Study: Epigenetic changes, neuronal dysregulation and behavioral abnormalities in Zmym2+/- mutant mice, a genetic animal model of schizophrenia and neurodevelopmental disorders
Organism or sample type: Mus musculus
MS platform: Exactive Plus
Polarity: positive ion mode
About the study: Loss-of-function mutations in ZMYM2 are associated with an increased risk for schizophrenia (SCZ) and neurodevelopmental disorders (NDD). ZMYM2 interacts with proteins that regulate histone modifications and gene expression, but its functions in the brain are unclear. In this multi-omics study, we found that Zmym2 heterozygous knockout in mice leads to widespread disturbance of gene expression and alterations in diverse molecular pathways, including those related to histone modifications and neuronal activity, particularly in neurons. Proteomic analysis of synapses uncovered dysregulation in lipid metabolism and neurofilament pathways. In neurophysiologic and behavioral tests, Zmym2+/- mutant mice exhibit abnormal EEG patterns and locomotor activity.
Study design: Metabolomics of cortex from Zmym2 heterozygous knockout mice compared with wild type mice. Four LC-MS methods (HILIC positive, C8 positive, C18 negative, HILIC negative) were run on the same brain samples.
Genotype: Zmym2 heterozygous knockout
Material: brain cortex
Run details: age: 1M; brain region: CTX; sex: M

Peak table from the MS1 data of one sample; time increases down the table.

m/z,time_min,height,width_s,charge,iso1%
796.625,9.18,7.0e5,2,1,56
684.555,9.18,5.9e5,3,1,51
774.640,9.18,4.6e5,2,-,-
596.609,9.18,4.1e5,3,1,46
858.525,9.18,3.8e5,6,-,-
237.075,9.18,3.7e5,4,-,-
587.548,9.18,3.3e5,3,1,39
738.622,9.18,2.1e5,3,-,-
381.298,9.18,1.9e5,3,-,-
623.619,9.18,1.7e5,3,-,-
755.543,9.18,1.3e5,2,-,-
302.305,9.18,9.5e4,4,-,-
288.298,9.18,9.2e4,4,-,-
542.442,9.18,8.7e4,2,-,-
327.289,9.18,8.2e4,3,-,-
282.279,9.18,7.3e4,2,-,-
618.581,9.19,1.2e5,2,-,-
402.357,9.19,1.1e5,2,-,-
799.647,9.19,6.1e5,3,-,-
714.587,9.19,1.3e5,3,-,-
284.295,9.19,1.2e5,5,-,-
285.242,9.19,8.8e4,2,-,-
580.566,9.20,2.5e5,3,1,42
825.619,9.20,2.4e5,4,-,-
775.643,9.20,2.0e5,2,-,-
809.651,9.20,1.5e5,1,-,-
343.211,9.20,1.2e5,4,-,-
228.196,9.20,9.1e4,2,-,-
780.630,9.20,3.9e5,4,1,57
834.524,9.20,3.4e5,3,1,46
589.531,9.20,2.6e5,7,-,-
570.436,9.20,1.7e5,3,-,-
290.296,9.20,9.6e4,3,-,-
569.433,9.21,2.3e5,3,-,-
279.159,9.21,1.2e5,5,-,-
554.442,9.21,9.0e4,2,-,-
344.226,9.21,7.8e4,1,-,-
419.351,9.21,6.2e5,4,-,-
605.550,9.21,4.0e5,4,1,49
798.093,9.21,2.4e5,3,-,-
700.571,9.21,1.4e5,1,-,-
742.534,9.21,2.8e5,3,-,-
852.569,9.22,5.4e5,5,-,-
531.477,9.22,4.1e5,5,-,-
532.481,9.22,2.4e5,2,-,-
767.617,9.22,3.4e5,4,-,-
358.368,9.23,1.7e5,5,-,-
400.777,9.23,4.8e5,3,-,-
775.096,9.23,3.4e5,4,-,-
782.071,9.24,4.1e5,3,-,-
799.103,9.24,2.2e5,2,-,-
561.525,9.24,2.1e5,5,-,-
732.608,9.24,2.5e5,2,-,-
846.553,9.24,2.2e5,3,-,-
795.607,9.25,4.0e5,3,-,-
420.355,9.25,2.6e5,4,-,-
824.661,9.25,3.6e5,6,-,-
807.573,9.25,3.4e5,3,-,-
796.522,9.25,3.0e5,2,-,-
786.643,9.25,2.6e5,5,-,-
548.481,9.25,1.8e5,1,-,-
794.604,9.26,5.6e5,5,-,-
853.570,9.26,2.5e5,5,-,-
701.411,9.26,2.3e5,3,-,-
862.554,9.27,7.4e5,3,1,53
846.643,9.27,4.1e5,6,1,59
825.662,9.27,3.0e5,4,-,-
708.512,9.27,2.2e5,4,-,-
843.584,9.27,2.0e5,3,-,-
399.250,9.27,1.4e5,3,-,-
939.821,9.27,4.2e5,4,1,83
859.602,9.27,1.7e5,2,-,-
524.589,9.27,1.4e5,6,-,-
665.509,9.28,6.6e5,2,-,-
758.566,9.28,1.8e5,3,-,-
339.345,9.28,1.6e5,5,-,-
411.347,9.28,1.2e5,4,-,-
278.232,9.28,1.2e5,2,-,-
285.242,9.28,1.0e5,4,-,-
801.619,9.28,5.5e5,5,-,-
808.625,9.28,3.1e5,2,-,-
736.541,9.28,2.8e5,3,-,-
654.331,9.28,2.4e5,6,-,-
450.357,9.28,1.9e5,6,-,-
470.383,9.28,1.1e5,1,-,-
495.243,9.28,1.1e5,2,-,-
816.549,9.29,6.0e5,3,-,-
821.526,9.29,3.6e5,5,-,-
674.572,9.29,2.5e5,2,-,-
758.614,9.29,1.6e5,3,-,-
484.399,9.29,1.5e5,4,-,-
787.643,9.29,1.4e5,2,-,-
251.047,9.29,1.3e5,3,-,-
383.315,9.29,1.2e5,4,-,-
279.159,9.29,1.0e5,5,-,-
766.585,9.29,2.9e5,4,-,-
719.578,9.29,1.8e5,2,-,-
607.390,9.29,1.7e5,4,-,-
339.289,9.29,1.7e5,7,-,-
302.269,9.29,1.3e5,3,-,-
